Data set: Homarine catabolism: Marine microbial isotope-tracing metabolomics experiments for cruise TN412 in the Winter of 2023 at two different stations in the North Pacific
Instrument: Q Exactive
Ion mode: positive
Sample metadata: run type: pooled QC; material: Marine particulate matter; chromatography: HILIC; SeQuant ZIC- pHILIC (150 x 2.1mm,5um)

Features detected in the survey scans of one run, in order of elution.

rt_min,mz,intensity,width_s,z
10.55,262.146,3.3e4,9,-
10.57,113.110,1.2e5,10,-
10.57,84.064,4.3e4,47,-
10.57,130.086,3.4e4,36,-
10.57,142.010,3.2e4,23,-
10.58,201.052,9.7e4,9,-
10.58,182.059,7.9e4,12,-
10.58,330.138,6.5e4,9,-
10.58,185.129,4.8e4,8,-
10.58,133.061,3.9e4,13,-
10.60,237.146,2.0e5,12,-
10.60,105.045,3.5e4,96,-
10.65,114.128,6.6e4,45,-
10.65,147.113,4.9e4,14,-
10.66,97.077,2.8e5,4,-
10.66,110.072,2.7e5,4,-
10.66,140.082,2.6e5,4,-
10.66,189.076,2.2e5,10,-
10.66,85.077,2.0e5,4,-
10.66,137.082,1.8e5,5,-
10.66,87.092,1.5e5,5,-
10.66,117.066,1.5e5,4,-
10.66,126.066,1.2e5,4,-
10.66,151.098,1.1e5,7,-
10.66,136.087,1.1e5,4,-
10.66,193.090,1.1e5,10,-
10.66,123.067,9.5e4,5,-
10.66,89.072,8.3e4,4,-
10.66,82.946,8.0e4,6,-
10.66,127.087,7.8e4,4,-
10.66,156.077,6.9e4,5,-
10.66,152.082,6.7e4,3,-
10.66,100.051,6.6e4,6,-
10.66,220.119,6.3e4,5,-
10.66,109.076,5.2e4,14,-
10.66,69.045,5.1e4,5,-
10.66,125.108,3.6e4,14,-
10.66,67.042,3.5e4,8,-
10.66,96.056,3.2e4,15,-
10.68,165.058,9.4e4,13,-
10.68,175.108,4.7e4,12,-
10.69,177.055,4.2e4,38,-
10.71,113.110,1.0e5,7,-
10.71,213.094,5.0e4,27,-
10.72,94.546,8.2e4,16,-
10.72,149.027,4.6e4,12,-
10.72,136.062,3.5e4,24,-
10.74,166.053,2.6e5,10,-
10.74,93.022,6.6e4,34,-
10.74,223.064,5.7e4,13,-
10.75,277.090,9.2e4,14,-
10.75,248.170,3.4e4,29,-
10.78,151.042,4.0e4,8,-
10.80,195.077,1.9e5,11,-
10.80,313.054,6.4e4,12,-
10.80,118.123,3.2e4,20,-
10.81,163.060,2.2e5,12,-
10.81,85.029,2.0e5,11,-
10.81,203.097,1.7e5,11,-
10.81,145.050,9.6e4,12,-
10.81,95.050,6.2e4,7,-
10.81,189.123,6.0e4,14,-
10.83,93.055,2.4e5,11,-
10.83,97.029,2.4e5,12,-
10.83,91.040,5.7e4,12,-
10.83,75.045,5.4e4,13,-
10.83,202.094,4.6e4,12,-
10.83,291.927,4.6e4,40,-
10.85,127.039,7.3e4,13,-
10.85,470.559,3.4e4,7,-
10.86,176.092,9.9e4,12,-
10.86,98.061,3.8e4,31,-
10.88,183.087,8.3e4,9,-
10.88,877.069,4.6e4,7,-
10.88,82.066,3.7e4,43,-
10.91,265.177,5.5e4,19,-
10.92,138.022,7.6e4,14,-
10.92,210.076,5.2e4,9,-
10.92,60.058,3.7e4,8,-
10.94,104.071,3.6e5,11,-
10.94,84.056,3.5e5,4,-
10.94,85.077,3.3e5,4,-
10.94,117.066,3.0e5,5,-
10.94,113.071,2.7e5,4,-
10.94,122.072,2.4e5,4,-
10.94,89.072,2.4e5,5,-
10.94,95.061,1.8e5,6,-
10.94,126.066,1.7e5,4,-
10.94,136.087,1.6e5,4,-
10.94,111.092,1.6e5,5,-
10.94,151.098,1.6e5,5,-
10.94,127.087,1.4e5,6,-
10.94,103.087,1.3e5,7,-
10.94,69.045,1.3e5,6,-
10.94,166.098,1.3e5,5,-
10.94,87.056,1.2e5,4,-
10.94,165.114,1.2e5,6,-
10.94,152.082,1.0e5,10,-
10.94,138.066,1.0e5,8,-
10.94,718.023,8.9e4,30,-
10.94,123.067,8.7e4,6,-
10.94,716.026,8.5e4,51,-
10.94,149.082,8.2e4,6,-
10.94,208.119,7.1e4,6,-
10.94,165.077,6.6e4,7,-
10.94,220.119,6.0e4,6,-
10.94,142.061,6.0e4,6,-
10.94,195.088,5.5e4,7,-
10.94,123.056,4.9e4,5,-
10.94,714.031,4.5e4,19,-
10.94,114.055,3.6e4,37,-
10.94,96.056,3.6e4,7,-
10.94,195.123,3.5e4,5,-
10.94,173.916,3.4e4,5,-
10.94,181.999,3.3e4,7,-
10.95,94.546,1.0e5,15,-
10.95,720.019,6.9e4,41,-
10.95,158.118,6.5e4,12,-
10.98,90.056,3.5e5,6,-
10.98,147.077,5.3e4,8,-
10.98,247.129,3.2e4,12,-
11.00,557.053,8.3e4,20,-
11.00,204.123,7.4e4,11,-
11.00,95.050,6.4e4,7,-
11.03,195.069,3.4e5,10,1
11.03,169.028,5.0e4,18,-
11.03,79.022,3.2e4,6,-
11.05,117.955,9.7e4,47,-
11.05,305.004,7.9e4,7,-
11.05,738.570,4.9e4,6,-
11.05,368.546,3.8e4,9,-
11.06,289.140,2.7e5,10,1
11.06,173.021,1.4e5,8,-
11.06,500.055,6.2e4,19,-
11.06,554.557,5.9e4,17,-
11.06,174.988,5.0e4,33,-
11.06,250.068,3.6e4,7,-
11.08,94.546,1.1e5,14,-
11.08,549.065,8.8e4,21,-
11.08,140.011,7.0e4,8,-
11.08,443.058,5.2e4,22,-
11.08,269.027,4.8e4,10,-
11.08,555.555,3.6e4,14,-
11.08,171.994,3.3e4,13,-
11.09,134.081,8.6e4,8,-
11.09,421.549,6.4e4,14,-
11.09,363.553,4.6e4,18,-
11.09,722.017,4.1e4,60,-
11.09,114.559,3.5e4,15,-
11.09,186.971,3.4e4,21,-
11.11,104.074,9.3e4,8,-
11.11,471.557,7.7e4,20,-
11.11,167.093,7.6e4,10,-
11.11,151.083,6.8e4,10,-
11.11,449.049,5.8e4,15,-
11.11,163.080,4.5e4,6,-
11.11,234.041,3.5e4,18,-
11.12,452.045,6.4e4,22,-
11.12,200.008,6.3e4,53,-
11.12,310.550,5.5e4,18,-
11.12,167.087,5.5e4,8,-
11.14,168.090,2.0e5,9,-
11.14,164.092,8.9e4,14,-
11.14,168.096,6.9e4,8,-
11.14,174.995,6.9e4,44,-
11.14,552.560,6.6e4,12,-
11.14,164.077,4.6e4,10,-
11.14,654.073,4.5e4,18,-
11.14,878.067,4.5e4,20,-
11.15,162.076,1.8e5,13,-
11.15,604.066,1.1e5,18,-
11.15,473.554,7.0e4,17,-
11.15,207.984,6.6e4,32,-
11.15,211.984,6.3e4,36,-
11.15,230.047,4.8e4,26,-
11.15,174.088,3.7e4,24,-
11.15,309.552,3.5e4,6,-
11.17,442.060,3.1e5,27,-
11.17,287.044,3.0e5,20,-
11.17,495.063,2.1e5,24,-
11.17,389.057,1.7e5,30,-
11.17,875.073,1.7e5,13,-
11.17,158.981,1.7e5,48,-
11.17,417.555,1.2e5,19,-
11.17,871.078,1.2e5,19,-
11.17,664.058,1.1e5,18,-
11.17,311.549,1.1e5,17,-
11.17,712.568,9.6e4,16,-
11.17,472.556,8.9e4,11,-
11.17,870.079,8.8e4,19,-
11.17,195.011,8.2e4,48,-
11.17,525.559,5.8e4,8,-
11.17,874.574,5.3e4,9,-
11.17,578.562,4.7e4,7,-
11.17,528.553,4.2e4,7,-
11.17,873.574,4.2e4,15,-
11.17,475.551,3.9e4,13,-
11.17,869.082,3.8e4,8,-
11.17,209.981,3.8e4,31,-
11.17,122.085,3.4e4,8,-
